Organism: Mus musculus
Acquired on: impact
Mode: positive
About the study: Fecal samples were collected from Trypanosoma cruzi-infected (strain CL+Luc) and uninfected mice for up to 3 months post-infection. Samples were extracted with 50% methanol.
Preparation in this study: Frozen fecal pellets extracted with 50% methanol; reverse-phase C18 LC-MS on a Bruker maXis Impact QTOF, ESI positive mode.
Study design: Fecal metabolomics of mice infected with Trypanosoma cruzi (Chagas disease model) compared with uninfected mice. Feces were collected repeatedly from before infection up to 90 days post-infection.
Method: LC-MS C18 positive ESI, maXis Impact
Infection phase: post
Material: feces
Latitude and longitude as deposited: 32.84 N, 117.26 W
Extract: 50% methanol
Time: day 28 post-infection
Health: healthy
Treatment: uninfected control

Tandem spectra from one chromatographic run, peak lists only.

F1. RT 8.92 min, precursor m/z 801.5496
87.050[34]
99.085[39]
103.043[20]
108.090[31]
115.079[32]
117.096[100]
137.111[15]
157.108[27]
157.126[29]
166.132[13]
175.137[69]
186.130[35]
197.119[13]
233.180[21]
361.185[17]
389.250[17]
419.227[18]
447.298[25]
477.270[25]
505.336[29]
563.377[17]
593.366[18]
621.421[14]
651.393[20]
709.438[28]
767.475[19]
781.510[20]
782.180[13]

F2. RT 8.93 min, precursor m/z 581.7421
87.050[29]
89.065[36]
99.086[35]
115.080[39]
117.096[100]
133.091[29]
157.127[38]
175.139[33]
233.181[25]
305.159[18]
313.202[21]
327.212[15]
331.216[21]
349.184[41]
350.188[20]
363.205[20]
371.240[25]
389.252[46]
407.225[33]
425.273[20]
447.301[54]
465.268[45]
483.295[18]
505.334[38]
523.308[39]
563.375[20]

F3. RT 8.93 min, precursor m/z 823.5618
81.036[23]
103.044[21]
108.092[33]
115.080[42]
117.095[100]
157.128[35]
175.137[70]
186.127[53]
233.176[63]
291.224[20]
331.213[19]
389.255[33]
405.212[19]
447.294[43]
463.253[26]
505.340[27]
563.377[37]
579.352[27]
637.378[21]
695.410[21]
753.472[32]
766.840[19]
767.163[27]
767.504[32]
811.511[20]
820.528[27]
821.519[21]
822.018[25]

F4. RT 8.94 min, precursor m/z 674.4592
87.049[9]
89.064[13]
99.085[14]
108.092[10]
115.080[9]
117.095[18]
133.091[17]
157.126[9]
175.136[14]
177.117[10]
389.249[6]
447.297[6]
449.277[6]
505.334[14]
569.320[6]
614.751[13]
615.082[8]
615.423[8]
619.420[7]
670.455[7]
670.961[100]
671.211[8]
671.461[71]
671.750[7]
671.963[21]
672.408[15]
672.734[11]
672.921[7]

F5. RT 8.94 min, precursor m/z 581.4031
87.050[50]
99.086[34]
108.093[24]
115.079[42]
117.096[100]
133.091[39]
134.094[25]
157.107[29]
157.129[28]
175.137[61]
177.118[43]
299.141[56]
313.203[42]
331.210[29]
349.188[54]
389.255[58]
407.228[38]
447.294[93]
454.287[26]
465.270[38]
479.279[27]
505.332[59]
523.309[52]
537.323[39]
561.365[25]

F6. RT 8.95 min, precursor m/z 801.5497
87.050[26]
99.086[35]
101.101[16]
103.044[24]
108.092[31]
115.080[34]
117.096[100]
137.112[16]
157.127[39]
175.138[53]
186.129[35]
233.180[45]
313.202[20]
388.248[16]
389.253[23]
419.228[27]
447.294[37]
475.309[17]
477.272[26]
505.333[19]
535.309[34]
563.375[24]
593.352[22]
621.414[24]
651.398[26]
709.432[27]
767.475[33]
781.832[18]

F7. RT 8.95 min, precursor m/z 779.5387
87.049[29]
99.086[43]
103.045[26]
108.091[52]
115.081[51]
117.096[98]
137.111[27]
157.111[33]
157.127[67]
175.138[100]
186.130[38]
233.178[59]
331.217[25]
371.240[22]
389.254[33]
433.244[26]
447.292[38]
491.284[30]
505.343[36]
549.328[26]
563.381[20]
621.412[22]
665.403[29]
693.992[26]
723.453[32]
776.157[23]
776.498[27]
777.173[20]

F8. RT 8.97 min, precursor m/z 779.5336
81.036[16]
87.050[35]
99.084[27]
103.044[19]
108.090[40]
115.080[28]
117.095[100]
132.106[23]
137.109[19]
157.127[50]
175.138[74]
179.103[16]
186.126[34]
233.180[45]
331.212[25]
371.246[16]
375.201[16]
389.255[39]
433.241[22]
447.293[36]
491.289[22]
505.332[33]
563.377[19]
607.369[26]
665.412[23]
723.450[25]
776.493[20]
776.839[18]

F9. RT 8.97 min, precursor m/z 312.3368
88.081[100]
242.288[14]
310.317[16]

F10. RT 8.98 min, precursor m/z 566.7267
81.035[37]
87.048[25]
99.084[46]
115.079[43]
117.097[100]
133.092[68]
137.110[28]
145.094[36]
157.107[45]
157.126[31]
175.138[25]
299.308[29]
305.162[35]
331.213[46]
363.214[42]
389.254[74]
421.252[32]
438.293[24]
447.293[81]
461.297[27]
479.288[44]
480.283[25]
505.332[37]
537.327[48]
563.376[63]
564.379[34]

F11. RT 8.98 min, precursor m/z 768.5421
87.049[12]
99.086[21]
103.043[18]
108.092[8]
115.079[17]
117.096[35]
157.127[17]
175.138[28]
179.102[11]
233.179[13]
375.202[19]
389.256[10]
433.242[27]
447.296[10]
491.287[22]
492.295[12]
549.326[22]
607.369[19]
608.373[10]
665.410[27]
666.415[12]
723.454[23]
724.451[10]
765.521[49]
766.022[59]
766.507[24]
766.833[100]
767.021[12]

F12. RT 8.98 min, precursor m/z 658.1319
87.050[29]
99.086[48]
108.092[21]
115.080[50]
117.095[100]
133.092[38]
144.081[22]
157.129[45]
175.135[36]
177.116[30]
233.177[35]
389.251[40]
429.286[21]
433.277[26]
447.292[73]
481.271[24]
491.318[20]
505.337[39]
525.291[34]
549.362[26]
563.389[24]
597.341[22]
600.400[21]
621.423[35]
641.375[31]
654.756[27]
655.094[46]
655.424[27]

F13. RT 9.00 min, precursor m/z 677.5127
87.050[10]
89.065[2]
97.071[2]
99.086[8]
108.090[12]
115.081[7]
117.096[16]
132.106[2]
133.092[3]
137.112[5]
157.127[10]
166.132[3]
175.137[17]
233.179[7]
251.188[2]
291.220[2]
505.336[3]
674.108[67]
674.443[100]
674.779[63]
675.113[33]
675.448[12]
675.778[4]

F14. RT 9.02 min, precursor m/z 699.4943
87.050[23]
99.085[33]
115.079[24]
117.095[88]
157.109[29]
157.126[45]
175.137[74]
177.120[23]
186.127[30]
233.178[38]
313.202[28]
331.213[52]
389.254[73]
447.294[100]
503.321[24]
505.336[79]
506.332[25]
563.377[64]
564.381[21]
621.419[59]
622.424[24]
679.465[49]

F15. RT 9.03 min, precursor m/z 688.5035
87.049[18]
99.087[20]
115.080[21]
117.096[82]
157.108[29]
157.126[23]
175.137[70]
186.129[27]
233.179[42]
255.157[11]
313.202[41]
331.211[36]
371.245[19]
389.254[99]
390.255[23]
447.296[100]
448.298[29]
503.321[18]
505.337[78]
506.339[22]
561.364[11]
563.378[68]
564.378[21]
619.405[12]
621.418[58]
622.424[23]
679.463[47]
680.468[17]

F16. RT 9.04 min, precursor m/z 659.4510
99.086[41]
103.043[29]
108.091[35]
115.080[22]
117.095[100]
133.090[32]
144.081[24]
157.128[33]
166.094[24]
175.138[69]
233.177[37]
313.199[35]
331.212[29]
371.244[31]
389.253[49]
409.271[23]
447.295[88]
448.296[25]
455.275[24]
505.336[48]
563.380[48]
604.744[26]
621.421[52]
655.386[32]
656.437[23]
657.728[38]

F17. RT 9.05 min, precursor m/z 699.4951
87.050[31]
89.065[31]
99.085[42]
115.080[39]
117.095[100]
133.091[50]
157.109[30]
157.126[35]
175.136[71]
177.117[25]
186.128[38]
233.178[47]
313.204[22]
331.210[44]
371.242[18]
389.252[60]
447.294[90]
448.297[31]
505.333[77]
563.379[51]
621.420[47]
639.096[22]
679.458[41]

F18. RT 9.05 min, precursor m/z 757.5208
87.049[29]
115.080[53]
117.058[24]
117.095[100]
157.107[39]
157.126[52]
175.138[78]
186.128[42]
233.181[33]
331.213[29]
389.252[66]
419.264[26]
447.293[56]
477.305[37]
505.336[35]
535.345[23]
563.337[22]
563.378[45]
593.390[22]
621.412[24]
651.428[41]
679.438[25]
708.470[22]
728.502[34]
729.008[27]
737.478[34]
738.151[22]
738.487[22]

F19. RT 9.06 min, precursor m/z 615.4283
87.049[30]
99.085[46]
108.091[22]
115.080[43]
117.096[100]
133.090[52]
157.127[36]
175.137[75]
177.116[21]
223.066[33]
233.178[28]
285.012[26]
286.012[25]
313.201[35]
349.183[25]
355.073[68]
356.075[49]
357.071[69]
389.253[40]
393.215[55]
429.285[21]
447.290[50]
451.255[44]
505.334[37]
509.295[33]
563.375[27]
567.333[41]
613.386[21]

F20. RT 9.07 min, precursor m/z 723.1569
87.049[11]
89.065[5]
99.084[13]
108.091[6]
115.080[10]
117.096[37]
133.090[10]
144.081[8]
157.127[12]
166.093[5]
175.137[17]
177.115[6]
233.180[15]
405.252[7]
433.263[7]
447.293[9]
477.306[5]
521.332[5]
579.368[5]
663.443[13]
663.780[10]
664.111[10]
668.781[6]
695.461[6]
709.479[5]
720.485[11]
720.991[9]
721.490[100]

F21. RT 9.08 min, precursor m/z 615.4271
87.050[30]
99.087[31]
115.081[28]
117.096[80]
133.090[40]
175.137[42]
223.068[51]
224.067[28]
225.049[36]
285.014[51]
286.013[49]
300.065[28]
301.064[29]
313.201[31]
349.186[26]
355.071[81]
356.073[100]
357.071[84]
371.241[30]
373.102[28]
389.253[45]
393.212[35]
447.296[57]
448.297[29]
451.256[28]
505.335[37]
563.376[26]
567.340[30]

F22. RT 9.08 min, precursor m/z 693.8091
87.050[38]
89.065[34]
99.085[53]
115.079[81]
117.095[100]
133.090[64]
144.082[29]
157.126[42]
175.136[64]
177.117[38]
233.180[25]
389.248[44]
432.273[27]
447.296[45]
505.337[36]
609.383[29]
621.418[29]
633.155[45]
634.102[42]
634.432[64]
634.760[29]
667.421[25]
679.453[25]
681.440[25]
683.422[25]
690.769[35]
691.102[40]
691.464[36]

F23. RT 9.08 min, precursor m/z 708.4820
89.065[10]
99.085[17]
115.080[13]
117.096[29]
133.090[22]
144.083[9]
157.127[16]
175.138[17]
177.116[11]
233.180[14]
291.224[9]
305.164[9]
433.273[9]
447.283[14]
513.324[9]
607.398[9]
648.766[22]
649.103[21]
649.441[19]
653.427[10]
653.773[11]
670.459[13]
670.963[14]
685.399[8]
705.450[13]
705.779[9]
706.471[100]
706.971[81]

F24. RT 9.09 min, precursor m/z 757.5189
87.049[22]
99.085[25]
115.080[26]
117.096[100]
157.112[22]
157.128[47]
175.136[71]
233.178[44]
331.212[39]
361.222[26]
389.220[20]
389.255[40]
419.264[28]
447.293[50]
477.308[38]
505.337[31]
535.344[33]
563.384[25]
593.386[27]
621.418[21]
651.439[20]
679.463[21]
697.466[20]
709.469[50]
729.007[25]
737.495[24]
754.140[23]
754.472[45]

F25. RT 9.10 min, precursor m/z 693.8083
87.049[41]
89.064[30]
99.086[39]
115.080[29]
117.096[100]
133.091[45]
144.081[19]
157.126[27]
166.095[23]
175.138[48]
177.117[25]
233.181[21]
389.250[29]
393.214[15]
437.238[15]
447.295[26]
490.316[15]
505.334[34]
563.372[17]
609.386[15]
634.091[34]
634.430[18]
653.415[15]
679.467[18]
690.766[20]
691.100[20]
691.446[18]

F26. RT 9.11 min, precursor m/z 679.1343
87.049[41]
89.065[45]
99.086[51]
108.091[34]
115.079[75]
117.096[100]
133.090[74]
137.111[23]
157.126[38]
175.136[71]
177.116[38]
233.177[22]
349.188[26]
389.255[32]
393.212[31]
447.290[39]
449.271[23]
463.287[24]
505.330[23]
609.388[23]
619.419[24]
623.395[24]
637.413[30]
676.099[25]
676.189[28]
676.431[37]
676.760[27]
677.430[25]

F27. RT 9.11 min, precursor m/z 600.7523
87.049[28]
89.066[27]
108.092[25]
115.079[54]
117.096[91]
133.091[69]
157.127[51]
175.137[70]
177.116[32]
186.127[26]
233.179[39]
313.203[34]
331.216[35]
349.189[73]
363.199[38]
371.248[33]
389.254[100]
447.297[66]
465.269[51]
483.303[30]
505.337[55]
523.308[49]
563.379[65]
581.356[47]
595.367[35]
597.406[53]
597.913[25]
598.403[36]

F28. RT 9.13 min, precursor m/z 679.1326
87.050[44]
89.064[42]
99.085[44]
108.091[37]
115.081[62]
117.096[100]
133.090[68]
144.081[29]
157.129[58]
175.138[60]
177.115[47]
233.178[32]
349.183[21]
380.253[23]
389.256[34]
391.232[21]
435.259[23]
447.290[37]
491.306[24]
505.326[26]
621.419[33]
623.402[24]
639.400[21]
676.091[36]
676.180[33]
676.426[59]
676.759[35]
677.442[31]

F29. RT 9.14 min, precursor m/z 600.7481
99.085[23]
108.091[31]
115.080[52]
117.097[82]
133.092[42]
175.137[85]
233.179[48]
313.199[28]
331.212[38]
349.188[39]
363.202[45]
371.243[31]
389.254[66]
396.245[35]
396.745[29]
407.229[28]
425.261[29]
447.295[100]
454.283[34]
465.269[23]
479.285[28]
505.334[67]
512.329[27]
523.313[23]
563.382[57]
595.370[23]
597.413[26]

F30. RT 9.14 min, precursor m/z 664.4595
87.049[29]
89.065[50]
99.085[34]
108.091[34]
115.080[48]
117.095[100]
133.091[66]
157.127[43]
175.138[77]
177.117[49]
233.178[33]
349.185[41]
363.206[27]
389.251[32]
391.230[35]
393.211[29]
447.286[44]
449.272[33]
477.302[28]
505.314[27]
537.328[31]
551.347[30]
595.372[28]
609.403[33]
623.400[30]
661.428[38]
661.753[60]
662.426[35]

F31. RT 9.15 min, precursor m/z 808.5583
87.048[28]
99.086[38]
108.093[21]
115.079[40]
117.096[87]
157.109[30]
157.128[43]
175.138[100]
186.128[23]
233.178[38]
389.255[44]
433.243[18]
447.295[42]
505.334[49]
549.342[21]
563.375[23]
607.374[26]
621.420[24]
665.410[30]
679.430[21]
723.451[26]
756.824[27]
757.173[53]
757.499[26]
781.495[24]
786.513[33]
805.514[24]
805.851[21]

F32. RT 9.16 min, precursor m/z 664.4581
87.049[36]
89.065[48]
99.084[49]
115.081[58]
117.096[100]
133.092[80]
157.128[62]
175.137[79]
177.118[41]
233.178[39]
333.192[25]
349.186[35]
389.252[40]
429.290[27]
447.286[30]
463.285[30]
481.272[34]
505.329[46]
539.307[35]
597.348[24]
609.418[33]
651.432[36]
655.381[26]
661.418[66]
661.747[39]
662.085[33]
662.431[26]

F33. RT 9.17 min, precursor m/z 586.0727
87.050[9]
108.091[8]
117.095[22]
133.090[11]
175.138[16]
233.178[10]
299.141[49]
300.145[11]
301.158[100]
302.163[21]
313.200[11]
331.217[11]
371.236[7]
374.233[7]
389.252[18]
421.246[12]
432.274[10]
435.259[7]
447.297[16]
448.295[7]
479.291[14]
490.316[9]
490.815[7]
505.338[18]
537.322[10]
545.368[9]
563.375[12]
584.377[18]

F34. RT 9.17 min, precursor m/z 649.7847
87.048[30]
89.062[53]
99.085[71]
108.091[31]
115.080[51]
117.097[100]
133.091[89]
157.128[75]
175.138[69]
233.178[48]
347.206[30]
363.202[30]
393.212[27]
432.276[29]
447.274[35]
449.274[29]
477.307[29]
505.331[39]
507.316[28]
535.351[29]
579.374[28]
609.383[39]
646.747[41]
647.073[77]
647.414[62]
647.750[31]

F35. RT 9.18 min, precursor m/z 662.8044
87.050[23]
89.066[28]
99.086[31]
115.080[38]
117.095[100]
133.091[52]
157.129[26]
166.095[28]
175.135[42]
177.114[24]
233.175[23]
375.234[26]
389.252[57]
447.291[38]
481.268[35]
505.334[30]
563.374[30]
597.354[28]
611.364[22]
655.387[29]
659.441[89]
659.695[70]
659.773[42]
659.942[70]
660.102[38]
660.194[39]
660.441[50]

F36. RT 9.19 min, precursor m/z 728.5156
81.037[16]
87.050[38]
99.085[46]
108.091[44]
115.080[45]
117.096[100]
118.099[15]
133.090[25]
137.112[31]
157.108[26]
157.127[44]
166.132[15]
175.137[76]
186.128[38]
233.179[53]
313.201[23]
331.210[28]
371.243[14]
389.253[53]
447.295[76]
505.335[60]
506.343[23]
563.379[61]
564.382[15]
621.419[57]
679.461[40]
680.467[16]
725.459[17]

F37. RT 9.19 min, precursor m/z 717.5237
87.050[20]
99.085[20]
115.081[21]
117.096[89]
157.108[32]
157.127[23]
175.138[67]
186.129[23]
233.178[41]
313.202[27]
331.210[31]
371.244[19]
389.253[87]
390.258[19]
447.295[100]
448.298[20]
503.327[14]
505.337[78]
506.342[19]
561.365[14]
563.378[68]
564.381[24]
621.418[63]
622.423[24]
664.104[14]
664.438[15]
679.460[46]
680.463[21]

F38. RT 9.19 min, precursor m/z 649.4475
87.050[53]
89.064[33]
99.085[59]
108.091[26]
115.080[56]
117.096[100]
133.091[72]
157.127[53]
175.137[65]
177.118[38]
233.178[44]
349.190[30]
361.221[28]
389.255[45]
393.211[40]
405.251[27]
437.235[41]
447.292[49]
463.285[26]
495.281[26]
505.326[26]
553.326[33]
563.377[31]
611.363[29]
639.387[27]
646.742[40]
647.077[44]
647.423[39]

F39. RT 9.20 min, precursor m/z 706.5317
87.049[25]
89.065[6]
99.086[22]
101.100[8]
108.090[33]
115.079[27]
117.095[55]
133.092[8]
137.111[17]
157.127[29]
166.134[8]
173.119[5]
175.137[43]
176.141[5]
215.166[5]
233.178[20]
251.190[5]
309.231[5]
367.275[8]
649.433[13]
649.759[15]
650.103[8]
702.786[30]
703.121[91]
703.456[100]
703.792[54]
704.127[20]
704.466[7]

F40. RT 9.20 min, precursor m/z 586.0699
87.049[35]
99.085[18]
103.045[20]
108.090[18]
117.096[67]
133.090[22]
157.126[19]
175.136[53]
177.118[17]
186.129[16]
299.144[67]
300.143[13]
301.158[100]
302.158[15]
313.199[19]
331.214[21]
374.234[14]
389.249[39]
390.258[14]
405.206[16]
435.261[15]
447.294[39]
490.311[14]
504.313[14]
505.334[27]
506.329[14]
563.373[15]
584.375[18]

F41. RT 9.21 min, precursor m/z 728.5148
87.049[35]
89.064[19]
99.085[32]
108.090[24]
115.080[34]
117.096[100]
133.091[34]
157.109[37]
157.128[51]
175.137[84]
186.129[21]
215.153[19]
233.179[40]
313.202[34]
331.212[27]
371.244[20]
389.253[69]
447.296[99]
505.336[78]
506.339[20]
563.376[63]
621.417[44]
679.460[48]

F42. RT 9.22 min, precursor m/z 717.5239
87.049[13]
99.086[24]
115.080[21]
117.096[85]
157.108[24]
157.126[25]
175.137[59]
186.129[29]
233.178[33]
313.201[23]
331.212[28]
371.244[14]
389.253[87]
390.254[12]
445.280[13]
447.295[100]
448.298[25]
503.318[13]
505.337[78]
506.339[26]
561.358[14]
563.378[65]
564.380[20]
621.418[54]
622.426[16]
679.459[43]
680.465[13]
713.809[15]

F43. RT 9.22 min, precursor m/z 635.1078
87.049[51]
89.065[26]
99.085[45]
108.091[32]
115.079[33]
117.096[100]
133.090[44]
157.126[39]
175.138[78]
177.117[33]
233.179[34]
331.209[32]
349.188[29]
389.250[37]
393.214[27]
447.293[32]
451.250[26]
505.336[37]
521.326[23]
563.372[24]
631.907[43]
632.070[38]
632.160[88]
632.404[100]
632.662[41]
632.738[21]
633.149[45]
633.420[24]

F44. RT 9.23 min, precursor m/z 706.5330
87.050[51]
89.064[17]
99.086[36]
108.091[61]
115.081[52]
116.085[10]
117.096[100]
118.099[11]
133.091[24]
137.113[22]
157.127[50]
166.133[16]
175.138[82]
215.169[10]
233.177[42]
291.217[12]
309.228[13]
367.270[9]
432.272[9]
649.427[24]
649.761[28]
650.097[13]
702.790[34]
703.122[81]
703.458[87]
703.793[48]
704.123[28]
704.460[11]

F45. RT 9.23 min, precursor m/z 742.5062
99.084[45]
115.079[61]
117.095[99]
133.091[64]
157.126[40]
175.137[100]
177.116[49]
186.127[39]
233.180[37]
380.244[59]
389.251[74]
409.272[90]
438.291[51]
438.793[45]
447.292[87]
467.313[39]
496.833[52]
505.335[73]
525.356[40]
563.374[44]
607.398[36]
621.429[46]
679.460[41]
682.795[46]
683.126[46]
727.813[50]
739.470[40]
740.482[53]

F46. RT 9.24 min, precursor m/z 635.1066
81.037[21]
87.050[54]
99.085[33]
115.079[37]
117.096[82]
133.090[49]
157.126[32]
175.136[62]
177.117[20]
186.127[24]
233.178[23]
349.186[24]
389.250[44]
393.210[54]
447.295[53]
451.254[28]
505.337[43]
509.288[30]
563.375[37]
567.336[21]
621.416[32]
625.380[45]
631.907[60]
632.069[22]
632.158[100]
632.409[75]
632.663[41]
633.156[33]

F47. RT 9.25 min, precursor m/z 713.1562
81.037[24]
89.065[23]
99.086[44]
108.090[29]
115.080[62]
117.095[100]
133.090[35]
157.126[59]
175.137[95]
177.118[52]
233.180[37]
313.203[22]
331.212[43]
363.205[23]
389.253[70]
447.292[91]
505.337[80]
561.367[24]
563.377[70]
621.422[60]
639.389[22]
653.772[35]
654.106[27]
667.425[33]
679.460[49]
709.468[31]
710.451[29]
711.447[36]

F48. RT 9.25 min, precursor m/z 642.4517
87.050[43]
99.086[24]
115.079[30]
117.096[82]
133.091[37]
144.082[24]
157.127[33]
175.137[51]
233.180[22]
331.212[28]
389.254[57]
393.212[47]
440.272[25]
447.295[74]
451.256[24]
469.292[26]
498.309[22]
505.338[52]
563.378[43]
567.336[30]
620.078[28]
620.414[47]
621.420[25]
625.374[29]
639.415[100]
639.748[87]
640.084[68]
640.422[39]

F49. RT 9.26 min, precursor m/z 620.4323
87.050[16]
89.064[11]
99.086[13]
115.080[15]
117.095[41]
133.090[18]
157.126[12]
175.137[22]
331.957[13]
349.189[16]
371.244[11]
389.252[22]
393.973[26]
407.229[21]
415.977[14]
447.298[17]
455.988[16]
465.269[11]
475.995[20]
477.993[41]
505.334[21]
523.315[14]
537.325[13]
540.008[100]
558.020[32]
563.380[11]
581.351[18]
617.723[11]

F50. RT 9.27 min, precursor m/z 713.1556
87.049[43]
89.065[33]
99.085[49]
115.081[60]
117.096[100]
133.091[77]
157.127[33]
166.096[23]
175.138[76]
177.118[24]
233.179[30]
387.239[27]
389.252[50]
393.215[28]
405.250[23]
418.253[24]
445.277[27]
447.291[55]
505.335[60]
561.363[25]
563.374[38]
621.418[46]
653.444[28]
658.110[24]
667.420[23]
679.464[34]
710.122[26]
710.463[29]

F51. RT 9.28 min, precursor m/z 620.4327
87.050[20]
99.086[11]
108.091[11]
115.082[13]
117.095[40]
133.092[16]
157.127[15]
175.135[26]
233.179[15]
331.209[11]
349.187[21]
389.252[22]
390.257[11]
393.975[20]
407.232[22]
413.984[11]
415.976[11]
447.292[26]
455.985[15]
465.272[22]
475.998[16]
477.990[31]
505.337[20]
523.313[25]
540.008[100]
558.015[35]
563.378[17]
581.356[17]
